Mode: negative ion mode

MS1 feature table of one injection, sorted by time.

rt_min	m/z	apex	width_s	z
5.85	301.789	5.1e0	8	-
5.87	697.245	1.8e1	8	-
5.87	246.935	1.5e1	30	-
5.87	176.844	1.2e1	7	-
5.87	190.886	1.2e1	12	-
5.88	790.249	1.4e1	8	-
5.88	218.829	5.1e0	7	-
5.90	178.840	1.2e1	7	-
5.92	140.897	1.8e1	10	-
5.92	247.932	1.0e1	10	-
5.95	986.217	2.4e1	3	-
5.99	305.787	1.4e1	7	-
6.00	785.215	2.3e1	3	-
6.00	1115.069	2.0e1	3	-
6.00	613.979	1.9e1	7	-
6.02	617.990	2.4e1	5	-
6.05	137.008	9.1e0	4	-
6.07	820.238	2.0e1	5	-
6.09	308.787	9.1e0	9	-
6.12	1268.320	1.2e1	7	-
6.14	940.178	1.9e1	6	-
6.14	247.937	7.9e0	12	-
6.14	444.138	7.1e0	7	-
6.16	878.153	2.3e1	9	-
6.16	842.183	2.2e1	5	-
6.16	855.186	1.6e1	6	-
6.16	1017.113	1.3e1	9	-
6.16	921.127	1.2e1	10	-
6.17	1139.008	2.3e1	5	-
6.17	821.250	2.3e1	6	-
6.17	1031.085	2.3e1	6	-
6.17	113.026	2.0e1	4	-
6.17	115.918	1.9e1	8	-
6.17	951.137	1.7e1	6	-
6.17	1135.990	1.4e1	7	-
6.17	805.249	1.3e1	7	-
6.17	773.210	8.1e0	7	-
6.19	880.159	2.3e1	5	-
6.19	897.179	1.6e1	4	-
6.19	200.890	1.4e1	10	-
